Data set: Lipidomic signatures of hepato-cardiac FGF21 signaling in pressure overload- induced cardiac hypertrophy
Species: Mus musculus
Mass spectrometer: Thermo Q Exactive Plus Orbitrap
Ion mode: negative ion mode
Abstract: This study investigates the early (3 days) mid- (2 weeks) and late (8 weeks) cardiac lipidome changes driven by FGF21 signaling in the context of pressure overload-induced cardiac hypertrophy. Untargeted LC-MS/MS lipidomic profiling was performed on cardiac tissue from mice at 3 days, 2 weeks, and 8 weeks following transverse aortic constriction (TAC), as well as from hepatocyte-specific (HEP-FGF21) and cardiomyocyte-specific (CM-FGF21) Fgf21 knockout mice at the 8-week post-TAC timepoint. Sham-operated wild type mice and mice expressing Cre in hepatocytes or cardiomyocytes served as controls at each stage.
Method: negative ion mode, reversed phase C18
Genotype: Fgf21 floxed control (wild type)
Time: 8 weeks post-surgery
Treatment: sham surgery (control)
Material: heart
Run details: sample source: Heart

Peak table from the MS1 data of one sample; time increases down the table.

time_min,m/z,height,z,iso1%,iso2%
5.72,433.0119,7.5e4,-,-,-
5.72,226.9087,6.7e4,-,-,-
5.73,199.8502,3.4e5,-,-,-
5.73,822.5305,3.0e5,1,52,-
5.73,201.8582,2.7e5,-,-,-
5.73,926.5933,1.9e5,1,59,-
5.73,333.8568,1.9e5,-,-,-
5.73,219.8780,1.7e5,-,-,-
5.73,341.0041,8.7e4,-,-,-
5.73,812.5451,6.3e4,-,-,-
5.75,773.5361,1.3e5,-,-,-
5.75,937.4545,1.0e5,-,-,-
5.76,820.5510,3.0e5,1,56,-
5.76,226.9942,8.7e4,-,-,-
5.78,866.5928,1.5e5,1,62,-
5.78,342.8556,1.3e5,-,-,-
5.78,301.0118,6.2e4,-,-,-
5.79,902.5932,2.7e5,1,52,-
5.79,810.5659,7.5e4,-,-,-
5.79,319.0024,6.3e4,-,-,-
5.79,451.0391,6.2e4,-,-,-
5.80,308.9979,8.1e4,-,-,-
5.80,385.0117,7.3e4,-,-,-
5.82,547.0585,7.0e4,-,-,-
5.82,303.0072,6.0e4,-,-,-
5.83,733.5028,2.0e5,-,-,-
5.83,234.9291,1.2e5,-,-,-
5.85,709.6467,1.6e5,-,-,-
5.85,154.9727,1.2e5,-,-,-
5.85,235.1082,1.0e5,-,-,-
5.86,160.8857,3.7e5,-,-,-
5.86,157.8838,3.4e5,-,-,-
5.86,999.4915,2.9e5,-,-,-
5.86,725.6420,2.6e5,-,-,-
5.86,178.9765,2.0e5,-,-,-
5.86,687.5450,2.0e5,-,-,-
5.86,180.9722,1.9e5,-,-,-
5.86,998.4916,1.9e5,-,-,-
5.86,236.9298,1.8e5,-,-,-
5.86,849.7489,1.5e5,-,-,-
5.86,175.8875,1.4e5,-,-,-
5.86,820.5142,1.0e5,-,-,-
5.88,206.9415,3.4e5,-,-,-
5.88,221.8779,2.7e5,-,-,-
5.88,176.8863,2.0e5,-,-,-
5.88,172.8884,1.9e5,-,-,-
5.88,807.5287,1.8e5,-,-,-
5.88,793.5395,1.3e5,-,-,-
5.88,206.9717,1.3e5,-,-,-
5.88,265.0105,1.0e5,-,-,-
5.89,160.8848,4.1e5,-,-,-
5.89,216.8787,3.7e5,-,-,-
5.89,224.8793,3.0e5,-,-,-
5.89,694.4820,2.1e5,-,-,-
5.89,355.0200,1.5e5,-,-,-
5.89,180.8891,1.4e5,-,-,-
5.89,255.2327,1.1e5,-,-,-
5.89,177.8877,8.7e4,-,-,-
5.91,178.8872,2.8e5,-,-,-
5.91,174.0758,2.5e5,-,-,-
5.91,746.6141,2.5e5,-,-,-
5.91,164.8878,2.3e5,-,-,-
5.91,712.4928,2.1e5,-,-,-
5.91,218.8770,2.1e5,-,-,-
5.91,1000.4930,1.8e5,-,-,-
5.91,243.0771,1.7e5,-,-,-
5.91,918.5480,1.6e5,-,-,-
5.91,792.5222,1.2e5,-,-,-
5.91,174.8868,1.1e5,-,-,-
5.91,401.0060,1.0e5,-,-,-
5.93,565.2293,3.6e5,-,-,-
5.93,159.9743,3.3e5,-,-,-
5.93,902.4281,2.9e5,-,-,-
5.93,625.0500,1.0e5,-,-,-
5.93,387.0271,1.0e5,-,-,-
5.93,474.2863,9.7e4,-,-,-
5.93,224.9960,9.6e4,-,-,-
5.93,223.0192,9.5e4,-,-,-
5.93,347.0141,7.9e4,-,-,-
5.96,150.8882,3.4e5,-,-,-
5.96,944.3933,3.2e5,-,-,-
5.96,180.8584,3.1e5,-,-,-
5.96,762.6009,2.7e5,-,-,-
5.96,800.5236,2.6e5,-,-,-
5.96,178.8577,2.6e5,-,-,-
5.96,248.9730,1.9e5,-,-,-
5.96,161.8882,1.8e5,-,-,-
5.96,177.8588,1.7e5,-,-,-
5.96,317.0065,1.3e5,-,-,-
5.96,162.8871,1.2e5,-,-,-
5.96,250.9946,1.2e5,-,-,-
5.96,233.9303,1.1e5,-,-,-
5.96,188.9970,1.1e5,-,-,-
5.96,204.9885,8.8e4,-,-,-
5.96,241.0101,8.4e4,-,-,-
5.97,918.4448,2.0e5,-,-,-
5.97,234.9291,1.2e5,-,-,-
5.97,156.9797,9.7e4,-,-,-
5.97,405.0175,9.0e4,-,-,-
5.97,206.9878,7.9e4,-,-,-
5.97,515.0149,7.1e4,-,-,-
5.97,597.0549,6.7e4,-,-,-
5.99,246.9998,1.4e5,-,-,-
5.99,197.0022,1.2e5,-,-,-
5.99,233.0038,1.1e5,-,-,-
5.99,186.9978,1.0e5,-,-,-
5.99,230.9876,7.5e4,-,-,-
5.99,579.0281,7.4e4,-,-,-
6.00,259.0009,1.1e5,-,-,-
6.00,235.1084,7.8e4,-,-,-
6.00,253.1193,7.6e4,-,-,-
6.00,353.0245,7.5e4,-,-,-
6.00,369.0363,7.1e4,-,-,-
6.00,226.9942,6.9e4,-,-,-
6.00,501.0363,6.7e4,-,-,-
6.01,170.9863,1.5e5,-,-,-
6.01,383.0155,9.5e4,-,-,-
6.01,180.9883,8.8e4,-,-,-
6.01,726.6454,8.7e4,-,-,-
6.01,447.0277,8.5e4,-,-,-
6.01,315.0276,8.4e4,-,-,-
6.01,875.5649,7.4e4,-,-,-
6.01,451.0392,7.3e4,-,-,-
6.01,300.9917,6.9e4,-,-,-
6.01,269.0053,6.3e4,-,-,-
6.03,814.5614,2.7e5,1,70,-
6.03,822.5671,1.9e5,1,39,-
6.03,273.0169,9.8e4,-,-,-
6.03,477.0379,6.7e4,-,-,-
6.03,327.1806,6.6e4,-,-,-
6.03,166.0861,6.3e4,-,-,-
6.03,297.1465,6.2e4,-,-,-
6.03,720.4983,6.0e4,-,-,-
6.04,154.9729,8.8e4,-,-,-
6.04,214.9930,8.2e4,-,-,-
6.04,212.9972,7.9e4,-,-,-
6.04,429.0368,7.1e4,-,-,-
6.05,201.9399,3.8e5,-,-,-
6.05,200.9391,2.8e5,-,-,-
6.05,817.5583,1.3e5,-,-,-
6.05,789.5282,1.3e5,-,-,-
6.05,341.0041,1.1e5,-,-,-
6.05,465.0179,7.9e4,-,-,-
6.05,461.0438,6.7e4,-,-,-
6.05,252.9903,6.6e4,-,-,-
6.05,159.0551,6.3e4,-,-,-
6.05,202.9929,6.1e4,-,-,-
6.07,203.9401,2.8e5,-,-,-
6.07,893.5674,1.5e5,1,61,-
6.07,340.8599,9.0e4,-,-,-
6.07,333.0184,8.3e4,-,-,-
6.07,234.9996,7.6e4,-,-,-
6.07,303.0073,7.6e4,-,-,-
6.08,323.0136,1.1e5,-,-,-
6.08,866.5479,9.7e4,-,-,-
6.08,1024.5085,9.2e4,-,-,-
6.08,342.8554,9.0e4,-,-,-
6.08,397.0309,6.2e4,-,-,-
6.09,816.5554,2.0e5,-,-,-
6.09,1025.5078,1.7e5,1,68,-
6.09,186.1125,1.4e5,-,-,-
6.09,990.5540,1.4e5,1,72,46
6.09,308.9982,6.9e4,-,-,-
6.09,421.0122,6.5e4,-,-,-
6.09,541.0309,6.1e4,-,-,-
6.10,218.9879,1.2e5,-,-,-
6.10,944.5641,1.1e5,-,-,-
6.10,341.8578,8.2e4,-,-,-
6.10,235.9305,7.4e4,-,-,-
6.10,229.0089,7.1e4,-,-,-
6.10,277.0106,6.2e4,-,-,-
6.12,838.5408,1.5e5,1,44,-
6.12,557.0252,8.4e4,-,-,-
6.12,836.5808,6.7e4,1,70,-
6.12,269.2124,6.4e4,-,-,-
6.12,385.0114,6.0e4,-,-,-
6.13,750.5092,1.1e5,1,52,-
6.13,279.1716,9.5e4,-,-,-
6.14,772.5304,1.9e5,1,69,-
6.14,814.5406,8.2e4,1,77,-
6.14,159.9776,7.1e4,-,-,-
6.15,859.5881,3.6e5,-,-,-
6.15,843.5932,3.6e5,1,58,27
6.15,763.6040,1.2e5,-,-,-
6.15,257.0049,6.5e4,-,-,-
6.15,289.0116,6.3e4,-,-,-
6.16,172.0968,3.6e5,-,-,-
6.16,839.6194,1.1e5,-,-,-
6.18,243.8240,2.0e5,-,-,-
6.18,210.8478,1.3e5,-,-,-
6.18,176.8581,1.2e5,-,-,-
6.18,822.5304,8.1e4,-,-,-
6.18,193.9257,8.1e4,-,-,-
6.18,201.8791,7.4e4,-,-,-
6.19,159.8926,4.1e5,-,-,-
6.19,177.8588,2.8e5,-,-,-
6.19,178.8577,2.8e5,-,-,-
6.19,937.4544,2.4e5,1,56,22
6.19,336.8561,1.9e5,-,-,-
6.19,240.8249,1.7e5,-,-,-
